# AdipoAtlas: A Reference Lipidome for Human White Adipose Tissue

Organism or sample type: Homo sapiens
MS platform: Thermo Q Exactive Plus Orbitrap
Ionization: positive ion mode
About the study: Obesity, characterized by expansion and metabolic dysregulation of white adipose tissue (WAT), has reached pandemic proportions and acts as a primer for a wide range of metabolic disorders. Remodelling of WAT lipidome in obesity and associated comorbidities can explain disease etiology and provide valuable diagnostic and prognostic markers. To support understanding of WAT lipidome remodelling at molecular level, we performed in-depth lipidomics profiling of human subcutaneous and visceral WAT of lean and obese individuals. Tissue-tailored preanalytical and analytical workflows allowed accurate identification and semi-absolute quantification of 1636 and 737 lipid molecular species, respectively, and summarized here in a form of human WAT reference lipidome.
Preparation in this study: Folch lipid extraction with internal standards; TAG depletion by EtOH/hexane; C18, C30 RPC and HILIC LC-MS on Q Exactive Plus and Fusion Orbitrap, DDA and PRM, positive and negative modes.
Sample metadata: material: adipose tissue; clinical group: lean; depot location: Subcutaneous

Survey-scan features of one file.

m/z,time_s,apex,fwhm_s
417.793,76,5.7e5,12
632.349,76,4.8e5,19
446.296,76,3.7e5,12
519.365,76,3.4e5,7
196.097,76,3.0e5,7
970.726,76,1.3e6,13
279.155,76,9.5e5,13
476.852,76,6.8e5,9
341.181,76,5.2e5,21
568.371,76,5.0e5,8
291.070,76,4.9e5,7
171.102,76,4.6e5,18
383.288,76,3.9e5,7
230.212,76,3.4e5,7
259.154,76,3.4e5,8
440.340,76,2.6e5,7
314.261,76,2.4e5,5
436.309,77,2.0e6,11
968.710,77,1.2e6,12
962.625,77,8.4e5,15
278.190,77,8.2e5,10
372.322,77,8.1e5,7
301.266,77,8.1e5,10
854.583,77,6.6e5,11
460.356,77,6.4e5,10
374.578,77,4.6e5,8
204.994,77,4.5e5,14
281.186,77,4.3e5,8
500.306,77,3.4e5,19
555.490,77,3.3e5,11
748.541,77,3.3e5,9
537.169,77,3.2e5,4
345.226,77,3.0e5,11
419.316,77,2.0e6,14
183.078,77,7.2e5,10
447.850,77,4.4e5,12
990.657,77,3.8e5,10
429.301,77,3.4e5,11
542.239,77,2.8e5,9
476.351,78,1.1e6,11
344.217,78,6.2e5,10
344.239,78,5.4e5,11
289.249,78,3.4e5,5
237.149,78,3.4e5,4
561.364,78,2.8e5,10
268.104,79,2.7e6,12
266.173,79,1.7e6,4
255.159,79,1.5e6,5
272.186,79,1.3e6,5
380.229,79,1.2e6,5
185.129,79,1.1e6,13
969.713,79,7.7e5,8
729.017,79,4.1e5,19
218.139,79,3.3e5,9
489.860,79,3.1e5,8
481.816,79,2.8e5,9
348.210,79,1.5e6,7
737.014,79,6.7e5,22
313.186,79,3.8e5,12
285.170,79,3.6e5,5
302.305,79,2.6e5,13
462.335,80,2.2e6,12
477.231,80,1.5e6,18
548.328,80,1.5e6,11
447.348,80,9.3e5,10
330.212,80,9.2e5,13
236.149,80,4.8e5,13
433.332,80,4.6e5,14
491.834,80,4.4e5,8
214.095,80,3.0e5,2
327.217,80,2.9e5,10
333.163,80,2.6e5,8
942.694,80,1.5e6,12
309.206,80,4.4e5,16
187.096,80,4.4e5,5
281.436,80,2.5e5,6
251.201,81,2.2e6,5
700.484,81,9.8e5,23
215.089,81,4.7e5,5
553.884,81,3.2e5,8
444.244,81,3.0e5,21
176.989,81,2.6e5,4
191.179,81,4.3e5,6
906.636,81,4.0e5,12
820.600,81,3.7e5,13
246.170,82,2.0e6,7
462.836,82,1.1e6,12
943.698,82,1.1e6,10
540.374,82,9.3e5,15
736.513,82,8.9e5,22
426.324,82,8.6e5,14
986.721,82,5.8e5,13
879.607,82,5.4e5,10
492.807,82,4.3e5,12
284.295,82,3.0e5,31
416.228,82,1.1e6,7
412.309,82,9.6e5,13
238.165,82,9.6e5,9
213.112,82,9.3e5,7
483.878,82,8.3e5,12
251.125,83,4.0e5,8
230.139,83,3.9e5,5
196.170,83,3.4e5,38
214.085,83,3.1e5,13
227.128,83,1.1e6,19
230.175,83,8.9e5,6
262.165,83,3.6e5,5
212.165,84,8.5e5,5
540.876,84,5.5e5,13
918.694,84,5.5e5,13
944.709,84,4.9e5,13
476.314,84,3.9e5,15
338.217,84,3.9e5,5
793.557,84,3.8e5,13
439.806,84,3.2e5,7
676.375,84,3.1e5,18
450.797,84,3.1e5,10
526.359,84,2.1e6,16
274.274,84,1.6e6,12
878.604,84,1.2e6,12
482.369,84,8.3e5,12
229.143,84,8.1e5,7
208.100,84,7.8e5,12
946.726,84,7.3e5,13
920.710,84,6.4e5,12
609.407,84,5.0e5,12
245.138,84,4.8e5,5
750.528,84,4.7e5,25
898.609,84,4.2e5,10
300.281,84,3.7e5,7
462.291,84,3.5e5,14
737.516,84,3.4e5,15
405.802,84,2.8e5,15
511.873,84,2.8e5,12
722.999,85,8.9e5,21
247.154,85,7.9e5,6
759.528,85,3.8e5,29
388.240,85,3.5e5,3
385.207,85,3.8e5,22
156.113,85,3.4e5,18
206.104,85,2.4e5,5
921.713,86,3.6e5,13
152.082,86,3.3e5,19
451.314,86,2.6e5,12
449.824,86,2.5e5,11
323.181,86,1.1e6,13
723.500,86,5.1e5,21
795.573,86,4.7e5,13
214.095,86,3.2e5,5
964.736,86,2.7e5,15
458.322,87,2.6e6,12
469.361,87,1.1e6,13
205.091,87,7.0e5,12
405.301,87,6.6e5,12
416.285,87,6.4e5,12
280.186,87,5.5e5,7
388.267,87,4.8e5,11
751.030,87,4.3e5,20
434.304,87,3.1e5,12
483.377,87,1.5e6,12
419.775,87,5.2e5,6
459.325,87,5.0e5,11
936.705,87,3.4e5,12
280.175,88,3.7e5,10
455.309,88,2.8e5,18
409.183,88,1.1e6,12
469.863,88,5.9e5,13
511.372,88,4.6e5,12
300.281,88,3.4e5,7
246.206,89,2.0e6,21
722.497,89,1.3e6,25
526.293,89,1.0e6,13
794.570,89,9.0e5,15
553.382,89,5.0e5,18
962.721,89,4.7e5,12
544.304,89,4.1e5,15
455.345,89,4.0e5,10
514.821,89,2.9e5,13
183.138,89,1.1e6,6
214.095,89,2.5e5,5
214.085,90,2.9e5,12
154.134,90,2.3e5,8
441.330,90,1.8e6,15
766.538,90,1.1e6,13
448.337,90,8.7e5,13
772.541,90,6.3e5,22
155.054,90,5.7e5,10
771.573,90,3.1e5,13
527.296,90,3.0e5,15
316.285,90,2.6e5,18
557.359,90,2.5e5,15
484.348,91,1.7e6,12
592.354,91,9.1e5,11
374.238,91,8.8e5,12
792.553,91,8.5e5,14
498.364,91,7.7e5,13
246.243,91,4.5e5,15
388.243,91,3.9e5,8
499.275,91,3.7e5,21
429.233,91,3.0e5,17
653.433,91,2.8e5,12
785.550,91,2.7e5,10
963.724,91,2.6e5,12
455.847,91,2.5e5,10
937.708,91,2.3e5,9
163.098,91,2.4e6,6
161.082,91,9.2e5,5
198.149,91,5.7e5,6
522.260,91,4.8e5,19
768.555,91,4.3e5,12
864.625,91,2.5e5,11
758.525,92,1.0e6,26
770.570,92,6.2e5,15
382.243,92,5.9e5,5
216.159,92,5.4e5,7
434.823,92,4.7e5,13
504.309,92,4.5e5,12
1006.652,92,4.1e5,16
575.395,92,4.0e5,16
488.270,92,3.4e5,25
442.333,92,2.9e5,16
936.610,92,2.4e5,23
477.322,93,5.5e5,25
502.293,93,4.9e5,12
498.865,93,4.3e5,12
214.084,93,3.6e5,6
171.065,94,5.5e5,9
772.585,94,2.9e5,13
464.346,94,2.3e5,15
167.129,95,1.9e6,2
192.124,95,1.8e6,2
178.109,95,1.5e6,3
179.129,95,1.1e6,2
190.109,95,1.1e6,3
152.118,95,1.1e6,2
155.129,95,1.1e6,2
206.140,95,1.0e6,3
204.125,95,1.0e6,3
194.140,95,1.0e6,5
180.124,95,9.6e5,2
177.114,95,9.2e5,2
176.093,95,9.0e5,3
167.093,95,8.0e5,5
169.145,95,7.7e5,3
231.135,95,6.3e5,2
158.092,95,5.8e5,3
208.156,95,5.8e5,3
175.098,95,5.7e5,3
233.151,95,5.7e5,3
169.108,95,5.5e5,3
202.109,95,5.5e5,6
217.120,95,5.5e5,6
219.135,95,5.5e5,8
181.145,95,5.4e5,3
181.108,95,4.9e5,5
221.151,95,4.7e5,3
179.093,95,4.4e5,18
191.129,95,4.0e5,2
189.113,95,3.5e5,7
164.118,95,3.5e5,6
183.124,95,3.2e5,12
218.140,95,3.2e5,4
216.124,95,2.9e5,4
235.168,95,2.7e5,21
229.120,95,2.6e5,6
491.876,95,7.6e5,11
504.382,96,7.3e5,12
471.336,96,7.1e5,13
562.387,96,7.0e5,16
922.630,96,6.4e5,8
427.314,96,6.0e5,11
456.317,96,2.7e5,13
521.257,96,1.9e6,19
505.390,96,1.6e6,13
745.012,96,1.4e6,19
627.535,96,1.2e6,13
350.196,96,1.0e6,23
434.322,96,9.3e5,12
759.027,96,9.1e5,21
284.099,96,8.7e5,13
211.133,96,8.2e5,8
185.117,96,6.3e5,19
904.591,96,6.2e5,19
742.538,96,6.2e5,11
603.535,96,5.1e5,15
300.298,96,4.9e5,6
887.564,96,4.6e5,12
786.564,96,4.6e5,8
369.217,96,3.6e5,14
477.824,96,3.1e5,33
537.231,96,3.1e5,18
760.548,96,3.0e5,13
151.075,96,2.7e5,5
942.635,96,2.7e5,10
432.295,96,2.6e5,4
769.557,96,2.4e5,10
575.897,96,2.4e5,15
605.550,96,2.3e5,9
1007.655,96,2.3e5,11
744.554,97,5.3e5,9
773.043,97,5.1e5,5
498.327,97,3.7e5,15
544.333,97,2.9e5,21
533.886,97,2.7e5,7
730.494,97,2.4e5,21
788.580,97,2.6e5,11
214.084,98,3.7e5,12
214.094,98,2.7e5,2
492.377,98,2.4e5,11
481.338,98,5.2e5,12
430.961,98,4.1e5,7
255.027,98,3.6e5,6
214.001,98,3.3e5,5
196.028,98,2.3e5,4
744.510,99,1.4e6,29
213.148,99,4.1e5,12
214.095,99,3.5e5,14
432.295,99,3.0e5,8
214.039,99,2.9e5,5
432.264,99,3.3e5,4
905.594,99,3.0e5,18
533.385,100,3.5e5,13
548.372,100,1.7e6,15
463.343,100,1.7e6,15
491.374,100,1.2e6,11
453.210,100,1.0e6,11
470.350,100,7.8e5,12
460.312,100,5.8e5,11
320.243,100,5.3e5,6
477.358,100,4.2e5,10
809.071,100,3.3e5,19
577.519,100,3.1e5,13
808.064,100,2.7e5,27
782.044,100,2.5e5,18
244.227,100,2.5e5,19
278.186,101,9.0e5,9
330.250,101,6.1e5,11
562.889,101,5.1e5,14
579.372,101,3.3e5,15
506.361,101,1.6e6,12
415.254,101,1.1e6,11
446.260,101,8.1e5,30
781.542,101,6.9e5,17
520.377,101,6.7e5,11
795.056,101,5.5e5,21
300.281,101,4.9e5,24
218.211,101,3.7e5,16
165.077,101,3.2e5,6
303.217,101,3.1e5,6
746.015,101,2.5e5,25
270.218,102,9.8e5,12
367.207,102,9.4e5,11
745.513,102,5.6e5,23
636.380,102,4.5e5,9
163.083,102,4.3e5,9
185.065,102,4.2e5,9
160.108,102,3.9e5,8
199.133,102,3.8e5,13
368.228,102,3.1e5,6
152.057,102,1.9e6,12
499.335,102,1.0e6,25
199.097,102,4.0e5,8
227.212,102,3.6e5,11
768.028,102,3.3e5,15
201.112,102,2.8e5,19
511.303,102,2.8e5,9
184.133,102,2.6e5,8
155.070,102,2.4e5,10
301.126,103,6.2e5,6
181.086,103,2.5e5,10
426.270,103,4.1e5,6
513.853,103,2.7e5,14
157.086,104,1.5e6,2
831.084,104,3.3e5,13
227.104,104,2.9e5,10
300.301,104,2.4e5,6
597.408,104,2.4e5,13
794.554,104,7.2e5,19
214.084,104,3.3e5,12
966.656,104,2.5e5,10
161.968,105,9.8e5,80
494.823,105,2.5e5,11
767.025,106,1.5e6,21
780.539,106,1.1e6,21
456.335,106,9.7e5,9
499.837,106,6.6e5,25
171.102,106,5.9e5,9
513.351,106,5.4e5,8
520.341,106,3.9e5,10
532.296,106,3.7e5,13
341.263,106,3.3e5,26
449.327,106,5.3e5,11
601.385,106,3.4e5,20
320.958,106,2.4e5,17
217.012,106,2.3e5,15
527.403,107,1.8e6,11
830.582,107,4.0e5,21
169.086,107,1.3e6,9
209.078,107,3.6e5,11
214.095,107,3.2e5,10
